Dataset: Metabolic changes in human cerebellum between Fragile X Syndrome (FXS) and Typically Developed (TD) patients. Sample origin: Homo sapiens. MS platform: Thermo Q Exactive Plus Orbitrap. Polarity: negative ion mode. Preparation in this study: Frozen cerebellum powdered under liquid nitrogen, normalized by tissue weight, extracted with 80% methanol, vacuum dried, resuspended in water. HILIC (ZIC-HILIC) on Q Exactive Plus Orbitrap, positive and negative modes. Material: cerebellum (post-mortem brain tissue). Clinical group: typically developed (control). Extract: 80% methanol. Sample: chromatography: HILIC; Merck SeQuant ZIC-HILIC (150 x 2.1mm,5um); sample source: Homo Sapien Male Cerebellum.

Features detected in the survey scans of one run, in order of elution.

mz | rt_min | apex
172.062 | 4.02 | 1.4e5
149.046 | 4.02 | 1.3e5
97.039 | 4.02 | 1.3e5
144.056 | 4.02 | 1.3e5
187.062 | 4.02 | 1.2e5
134.071 | 4.02 | 1.2e5
173.046 | 4.02 | 1.1e5
216.089 | 4.02 | 1.0e5
210.078 | 4.02 | 1.0e5
202.073 | 4.02 | 1.0e5
213.089 | 4.02 | 1.0e5
108.055 | 4.02 | 9.7e4
123.019 | 4.02 | 9.4e4
138.030 | 4.02 | 9.3e4
165.077 | 4.02 | 9.2e4
190.073 | 4.02 | 9.2e4
161.082 | 4.02 | 9.2e4
135.030 | 4.02 | 9.1e4
161.045 | 4.02 | 9.1e4
166.061 | 4.02 | 9.1e4
116.024 | 4.02 | 9.0e4
152.046 | 4.02 | 8.8e4
184.062 | 4.02 | 8.7e4
113.034 | 4.02 | 8.5e4
200.094 | 4.02 | 8.2e4
203.093 | 4.02 | 8.1e4
146.035 | 4.02 | 8.1e4
164.082 | 4.02 | 7.9e4
135.055 | 4.02 | 7.9e4
150.030 | 4.02 | 7.9e4
96.055 | 4.02 | 7.9e4
160.051 | 4.02 | 7.8e4
212.094 | 4.02 | 7.8e4
100.039 | 4.02 | 7.5e4
164.046 | 4.02 | 7.2e4
119.024 | 4.02 | 7.1e4
104.024 | 4.02 | 6.8e4
133.040 | 4.02 | 6.7e4
139.050 | 4.02 | 6.6e4
201.078 | 4.02 | 6.5e4
115.014 | 4.02 | 6.5e4
100.998 | 4.02 | 6.3e4
120.019 | 4.02 | 6.0e4
162.913 | 4.02 | 6.0e4
193.072 | 4.02 | 5.5e4
183.067 | 4.02 | 5.5e4
98.035 | 4.02 | 5.5e4
127.050 | 4.02 | 5.2e4
174.067 | 4.02 | 5.1e4
200.057 | 4.02 | 4.8e4
115.050 | 4.02 | 4.7e4
176.082 | 4.02 | 4.5e4
237.090 | 4.02 | 4.5e4
116.034 | 4.02 | 4.4e4
239.105 | 4.02 | 4.3e4
176.057 | 4.02 | 4.2e4
229.084 | 4.02 | 3.7e4
153.030 | 4.02 | 3.4e4
241.084 | 4.02 | 3.3e4
232.084 | 4.02 | 3.2e4
116.932 | 4.02 | 3.1e4
204.066 | 4.02 | 2.9e4
96.044 | 4.02 | 2.9e4
257.116 | 4.02 | 2.8e4
227.105 | 4.02 | 2.8e4
230.068 | 4.02 | 2.6e4
84.008 | 4.04 | 2.1e5
103.039 | 4.04 | 1.9e5
112.039 | 4.04 | 4.7e4
204.088 | 4.04 | 4.5e4
210.945 | 4.04 | 4.2e4
112.016 | 4.04 | 3.5e4
72.008 | 4.04 | 3.5e4
116.923 | 4.04 | 3.2e4
121.028 | 4.07 | 2.0e5
85.998 | 4.07 | 4.5e4
131.035 | 4.09 | 7.9e4
187.108 | 4.09 | 5.2e4
135.944 | 4.09 | 2.9e4
252.088 | 4.11 | 8.9e4
162.022 | 4.14 | 5.4e4
143.034 | 4.14 | 2.9e4
917.481 | 4.16 | 7.7e4
136.996 | 4.19 | 3.0e4
156.920 | 4.19 | 2.9e4
917.983 | 4.21 | 8.5e4
216.089 | 4.21 | 2.7e4
207.139 | 4.21 | 2.6e4
249.063 | 4.24 | 1.5e5
133.991 | 4.26 | 2.4e5
91.021 | 4.26 | 2.3e5
101.060 | 4.26 | 1.7e5
931.999 | 4.26 | 4.7e4
255.099 | 4.29 | 1.8e5
136.051 | 4.29 | 1.6e5
125.035 | 4.29 | 7.9e4
151.050 | 4.29 | 5.9e4
165.077 | 4.29 | 5.2e4
176.038 | 4.29 | 4.4e4
237.088 | 4.29 | 4.1e4
